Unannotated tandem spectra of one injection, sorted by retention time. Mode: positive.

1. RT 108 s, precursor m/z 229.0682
strong (above 20% of base peak): 229.0684
weak (below 20%): 104.0706 163.9651 200.0910 212.0926 215.9544

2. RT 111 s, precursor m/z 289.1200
strong (above 20% of base peak): 80.9480 90.9766 124.0863
weak (below 20%): 61.0887 65.9124 74.9714 114.8400 199.0217 199.8519

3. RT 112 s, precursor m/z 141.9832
strong (above 20% of base peak): 79.0180 88.0232
weak (below 20%): 56.9652 58.0656 59.0608 70.0128 72.9373 90.9477 97.0284 97.0647 101.0708 113.9636 118.9673 125.0232 131.9741

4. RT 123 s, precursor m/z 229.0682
strong (above 20% of base peak): 229.0686
weak (below 20%): 104.0708 116.9519 119.9751 148.0868 163.9649 165.9622 189.1137 202.1077 212.0912 215.2695

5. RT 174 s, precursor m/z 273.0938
strong (above 20% of base peak): 273.0941
weak (below 20%): 55.0829 57.9353 59.0755 82.9450 144.9533 155.9754 230.1398 231.1234 231.1442 244.2035 254.2473 261.8875

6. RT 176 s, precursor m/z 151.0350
strong (above 20% of base peak): 88.0042 97.0095 111.0201 115.9639
weak (below 20%): 78.9988 87.0040 89.0596 100.0241 113.9636 116.9718 126.9718 128.0191 133.9745 138.9799

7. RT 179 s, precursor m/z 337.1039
strong (above 20% of base peak): 272.8647 337.1040
weak (below 20%): 50.9525 70.9915 73.0286 168.1338 232.8696 290.8755 296.1489 315.2257

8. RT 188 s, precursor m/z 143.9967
strong (above 20% of base peak): 79.0180 88.0231
weak (below 20%): 56.9652 70.0128 81.0144 84.9597 85.0396 121.9660

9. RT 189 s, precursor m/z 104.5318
strong (above 20% of base peak): 60.9581 81.0144 90.0196
weak (below 20%): 56.0499 56.9652 58.0656 59.9614 61.0400 62.9295 72.0092 78.9682 95.0491

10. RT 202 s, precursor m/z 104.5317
strong (above 20% of base peak): 60.9581 81.0144 90.0195
weak (below 20%): 56.9652 58.0656 59.9613 61.0399 62.9294 72.0092 95.0491

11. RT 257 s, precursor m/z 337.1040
strong (above 20% of base peak): 337.1043
weak (below 20%): 53.0344 62.9929 70.0037 71.8864 73.0287 80.9480 87.0442 165.9851 180.7952 190.8303

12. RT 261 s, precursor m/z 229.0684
strong (above 20% of base peak): 163.9400 229.0688
weak (below 20%): 84.9596 104.0706 128.9507 199.0237 212.0913

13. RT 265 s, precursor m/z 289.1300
strong (above 20% of base peak): 80.9480 84.9599 90.9766 224.8969 237.9103 242.9075
weak (below 20%): 52.9921 127.0393 178.9392 214.9138

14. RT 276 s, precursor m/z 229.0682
strong (above 20% of base peak): 229.0684
weak (below 20%): 58.0335 83.8670 84.9596 104.0703 119.9750 163.9406 163.9652 177.0183 200.0921 212.0923

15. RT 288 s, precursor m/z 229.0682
strong (above 20% of base peak): 229.0683
weak (below 20%): 84.9600 95.0858 130.0530 130.1576 135.0941 159.0088 163.9408 163.9656 191.0601 200.0916 205.7944 212.0935

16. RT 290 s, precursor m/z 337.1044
strong (above 20% of base peak): 80.9480 337.1042
weak (below 20%): 82.9448 110.1501 197.8945 224.8432

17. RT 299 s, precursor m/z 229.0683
strong (above 20% of base peak): 229.0684
weak (below 20%): 84.9595 90.9765 104.0706 117.0172 119.9755 147.1165 163.9404 163.9646 177.0181 192.7856 212.0918 219.9021

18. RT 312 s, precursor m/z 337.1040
strong (above 20% of base peak): 80.9480 337.1034
weak (below 20%): 63.0712 73.0287 82.9450 90.9770 184.9272 296.1495

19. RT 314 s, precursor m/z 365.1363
strong (above 20% of base peak): 80.9479 203.0528 365.1388
weak (below 20%): 57.0704 59.9037 82.9448 138.9062 166.7910 167.0318 185.0408 269.9075

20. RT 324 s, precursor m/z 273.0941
strong (above 20% of base peak): 273.0944
weak (below 20%): 54.9185 80.9479 82.9448 91.8947 124.0868 148.9773 197.0968 230.1400 231.1235 232.0695

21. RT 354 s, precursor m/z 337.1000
strong (above 20% of base peak): 337.1044
weak (below 20%): 58.0757 69.0817 73.0286 80.9479 124.8534 127.1353 139.0778 149.0712 213.1130 218.8682 232.8703 251.8909 272.8642 290.8766 308.8991

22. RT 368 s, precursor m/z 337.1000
strong (above 20% of base peak): 337.1044
weak (below 20%): 73.0286 80.9477 84.9599 232.9289 274.0135

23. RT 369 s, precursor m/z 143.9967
strong (above 20% of base peak): 79.0180 88.0231
weak (below 20%): 56.9652 70.0128 84.9597 85.0397 121.9660

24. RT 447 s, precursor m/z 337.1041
strong (above 20% of base peak): 337.1048
weak (below 20%): 61.0620 73.0286 75.0735 80.9481 167.9579 180.2244 185.9694 206.0752

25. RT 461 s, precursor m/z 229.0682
strong (above 20% of base peak): 163.9404 229.0679
weak (below 20%): 57.0342 61.0741 84.9597 104.0707 148.8350 159.0074 177.0187 181.9518 182.9538 202.1089

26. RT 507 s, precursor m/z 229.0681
strong (above 20% of base peak): 229.0682
weak (below 20%): 57.9763 84.9594 84.9766 86.8819 87.0435 96.9858 104.0708 127.8886 148.0872 159.0076 163.9393 163.9649 171.1411 177.0187 189.1138 212.0918

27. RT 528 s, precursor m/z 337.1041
strong (above 20% of base peak): 80.9478 337.1040
weak (below 20%): 73.0286 82.9451 153.0267 271.0009 296.1512

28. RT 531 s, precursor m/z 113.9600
strong (above 20% of base peak): 71.0293 80.0345
weak (below 20%): 59.0607 62.0242 69.0701 72.0809 72.9373 73.0762 83.0604 90.0007 90.9477 91.0006 96.0806 99.0059 100.0058 100.0243

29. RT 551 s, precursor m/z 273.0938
strong (above 20% of base peak): 273.0943
weak (below 20%): 80.9480 82.9448 124.0871 170.1449 217.8418 230.1401 231.1236

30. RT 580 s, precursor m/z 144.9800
strong (above 20% of base peak): 121.9661
weak (below 20%): 59.0608 60.0448 62.9294 85.0397 86.0601 100.1117 103.9555 144.9820

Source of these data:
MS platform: Q Exactive
Sample: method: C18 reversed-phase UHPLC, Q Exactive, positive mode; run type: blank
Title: EMP 500 Metabolomics
Tags: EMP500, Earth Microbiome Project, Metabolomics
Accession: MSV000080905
